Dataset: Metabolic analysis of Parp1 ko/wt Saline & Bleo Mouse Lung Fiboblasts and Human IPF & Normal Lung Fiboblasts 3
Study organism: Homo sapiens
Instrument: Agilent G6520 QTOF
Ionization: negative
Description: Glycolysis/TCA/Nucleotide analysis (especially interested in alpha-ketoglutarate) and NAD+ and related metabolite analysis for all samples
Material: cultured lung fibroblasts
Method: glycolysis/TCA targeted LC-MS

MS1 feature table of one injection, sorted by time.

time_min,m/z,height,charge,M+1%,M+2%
16.27,310.902,5.5e2,-,-,-
16.29,241.215,1.0e3,-,-,-
16.30,379.213,8.0e2,-,-,-
16.32,285.099,1.1e3,-,-,-
16.34,176.984,7.3e2,-,-,-
16.34,187.096,6.1e2,-,-,-
16.35,228.099,1.4e3,-,-,-
16.35,155.080,6.8e2,-,-,-
16.37,673.099,9.2e2,-,-,-
16.37,193.054,9.1e2,-,-,-
16.39,386.016,1.5e3,1,31,54
16.39,210.085,7.8e2,-,-,-
16.39,198.086,7.8e2,-,-,-
16.39,354.053,5.5e2,-,-,-
16.40,160.006,1.2e3,-,-,-
16.40,657.121,1.0e3,-,-,-
16.40,145.059,7.6e2,-,-,-
16.40,299.002,7.2e2,-,-,-
16.40,366.038,7.1e2,-,-,-
16.40,127.050,5.6e2,-,-,-
16.42,345.039,1.0e3,-,-,-
16.42,197.056,6.7e2,-,-,-
16.42,199.167,5.9e2,-,-,-
16.42,184.107,5.7e2,-,-,-
16.44,254.077,1.5e3,-,-,-
16.44,636.141,1.3e3,-,-,-
16.44,177.036,1.1e3,-,-,-
16.44,958.392,7.9e2,1,43,-
16.44,652.115,6.9e2,-,-,-
16.44,653.112,5.8e2,-,-,-
16.45,401.989,1.4e3,-,-,-
16.45,403.986,5.8e2,-,-,-
16.47,1029.434,7.0e2,1,58,-
16.47,304.059,6.1e2,-,-,-
16.49,497.166,1.0e3,-,-,-
16.50,143.106,9.8e2,-,-,-
16.54,318.075,1.5e3,-,-,-
16.54,315.181,7.9e2,-,-,-
16.54,229.088,7.2e2,-,-,-
16.55,258.920,1.1e3,-,-,-
16.55,121.031,8.8e2,-,-,-
16.55,267.197,7.3e2,-,-,-
16.55,250.982,5.9e2,-,-,-
16.55,330.920,5.7e2,-,-,-
16.57,284.267,1.2e3,-,-,-
16.57,325.017,9.0e2,-,-,-
16.57,301.163,5.9e2,-,-,-
16.57,195.808,5.6e2,-,-,-
16.59,982.285,1.0e3,-,-,-
16.59,176.986,6.0e2,-,-,-
16.59,223.019,5.6e2,-,-,-
16.60,667.188,1.6e3,1,49,32
16.62,299.189,1.0e3,-,-,-
16.62,1007.996,7.3e2,-,-,-
16.62,209.935,5.8e2,-,-,-
16.64,709.937,5.9e2,-,-,-
16.65,241.218,1.2e3,-,-,-
16.67,287.145,6.4e2,-,-,-
16.67,234.919,6.2e2,-,-,-
16.67,330.916,6.1e2,-,-,-
16.69,399.045,1.6e3,-,-,-
16.70,984.009,1.1e3,-,-,-
16.70,284.125,1.1e3,-,-,-
16.70,173.958,9.5e2,-,-,-
16.70,299.001,7.7e2,-,-,-
16.72,487.280,1.0e3,-,-,-
16.72,199.071,9.2e2,-,-,-
16.72,235.178,7.1e2,-,-,-
16.72,281.247,6.8e2,-,-,-
16.72,269.246,5.6e2,-,-,-
16.73,285.104,1.2e3,-,-,-
16.75,136.891,1.6e3,-,-,-
16.75,176.982,8.4e2,-,-,-
16.75,882.016,5.9e2,-,-,-
16.77,267.089,1.2e3,-,-,-
16.77,171.136,9.4e2,-,-,-
16.77,260.094,7.0e2,-,-,-
16.77,116.070,5.8e2,-,-,-
16.78,176.044,1.3e3,-,-,-
16.80,253.075,1.6e3,1,24,-
16.80,219.068,1.3e3,-,-,-
16.80,136.933,1.0e3,-,-,-
16.80,227.091,9.7e2,-,-,-
16.82,203.072,1.3e3,-,-,-
16.82,232.008,1.3e3,-,-,-
16.82,192.018,1.3e3,-,-,-
16.82,130.050,1.0e3,-,-,-
16.82,311.179,1.0e3,-,-,-
16.82,369.071,8.8e2,-,-,-
16.82,174.954,8.6e2,-,-,-
16.82,121.030,7.7e2,-,-,-
16.82,129.053,6.8e2,-,-,-
16.82,302.098,6.7e2,-,-,-
16.82,373.088,6.3e2,-,-,-
16.82,454.111,6.0e2,-,-,-
16.82,325.168,5.6e2,-,-,-
16.83,273.124,1.2e3,-,-,-
16.83,421.064,1.0e3,-,-,-
16.83,243.161,1.0e3,-,-,-
16.83,274.109,9.9e2,-,-,-
16.83,120.981,8.6e2,-,-,-
16.83,334.035,7.4e2,-,-,-
16.83,208.070,7.3e2,-,-,-
16.83,1008.007,6.5e2,-,-,-
16.85,251.061,1.2e3,-,-,-
16.85,205.069,9.8e2,-,-,-
16.85,176.983,8.7e2,-,-,-
16.85,373.082,7.1e2,-,-,-
16.87,115.075,1.5e3,-,-,-
16.87,351.103,1.2e3,1,32,-
16.87,562.134,6.5e2,-,-,-
16.87,253.213,5.5e2,-,-,-
16.88,201.112,9.3e2,-,-,-
16.88,159.067,9.1e2,-,-,-
16.88,369.065,8.2e2,-,-,-
16.88,215.127,7.7e2,-,-,-
16.88,958.236,7.5e2,-,-,-
16.90,285.100,1.2e3,-,-,-
16.90,177.040,1.0e3,-,-,-
16.90,334.089,6.3e2,-,-,-
16.92,171.101,1.0e3,-,-,-
16.92,223.025,6.0e2,-,-,-
16.93,131.034,1.1e3,-,-,-
16.93,191.055,6.9e2,-,-,-
16.93,208.073,6.7e2,-,-,-
16.95,135.018,8.8e2,-,-,-
16.98,1063.021,8.9e2,-,-,-
16.98,982.385,6.2e2,-,-,-
17.00,275.020,1.2e3,-,-,-
17.00,152.936,6.6e2,-,-,-
17.02,536.068,1.4e3,-,-,-
17.02,116.967,1.1e3,-,-,-
17.02,325.040,1.1e3,-,-,-
17.02,581.956,8.4e2,-,-,-
17.02,129.091,8.3e2,-,-,-
17.03,121.032,7.3e2,-,-,-
17.03,235.991,7.3e2,-,-,-
17.03,308.990,6.5e2,-,-,-
17.05,132.030,8.9e2,-,-,-
17.05,281.249,6.7e2,-,-,-
17.05,166.974,5.7e2,-,-,-
17.07,177.035,7.3e2,-,-,-
17.08,190.019,1.2e3,-,-,-
17.08,198.995,1.1e3,-,-,-
17.08,363.030,1.1e3,-,-,-
17.08,288.967,9.3e2,-,-,-
17.10,194.995,1.1e3,-,-,-
17.10,856.980,9.3e2,-,-,-
17.10,68.051,9.2e2,-,-,-
17.10,258.922,7.9e2,-,-,-
17.12,302.942,1.1e3,-,-,-
17.12,241.214,9.9e2,-,-,-
17.13,193.051,1.2e3,-,-,-
17.13,231.019,9.4e2,-,-,-
17.13,136.887,9.2e2,-,-,-
17.13,328.115,8.5e2,-,-,-
17.15,264.041,1.2e3,-,-,-
17.17,129.021,9.6e2,-,-,-
17.17,348.084,9.2e2,-,-,-
17.17,328.110,9.2e2,-,-,-
17.17,338.976,7.7e2,-,-,-
17.17,190.016,7.3e2,-,-,-
17.17,319.041,6.6e2,-,-,-
17.17,290.034,6.2e2,-,-,-
17.18,129.017,1.4e3,-,-,-
17.18,322.998,1.2e3,-,-,-
17.18,356.048,1.0e3,-,-,-
17.18,314.963,1.0e3,-,-,-
17.18,343.018,9.3e2,-,-,-
17.18,357.092,7.1e2,-,-,-
17.18,311.168,6.0e2,-,-,-
17.18,375.031,5.7e2,-,-,-
17.20,489.037,1.4e3,-,-,-
17.20,583.065,1.2e3,1,35,-
17.20,525.071,1.1e3,-,-,-
17.20,411.009,7.3e2,-,-,-
17.20,267.047,6.7e2,-,-,-
17.22,198.999,1.2e3,-,-,-
17.22,171.136,1.2e3,-,-,-
17.22,519.049,9.5e2,-,-,-
17.22,332.956,9.4e2,-,-,-
17.22,145.013,7.7e2,-,-,-
17.22,348.960,7.6e2,-,-,-
17.22,208.070,6.7e2,-,-,-
17.23,241.142,1.4e3,-,-,-
17.23,386.998,1.3e3,-,-,-
17.23,316.980,1.2e3,-,-,-
17.23,290.040,7.9e2,-,-,-
17.23,364.951,6.2e2,-,-,-
17.25,384.984,1.0e3,-,-,-
17.25,299.004,9.3e2,-,-,-
17.25,121.030,8.5e2,-,-,-
17.25,1005.966,7.9e2,-,-,-
17.25,235.179,7.0e2,-,-,-
17.25,446.052,6.6e2,-,-,-
17.25,1034.992,5.9e2,-,-,-
17.27,156.926,9.0e2,-,-,-
17.27,227.203,7.1e2,-,-,-
17.27,391.001,6.1e2,-,-,-
17.27,426.983,5.8e2,-,-,-
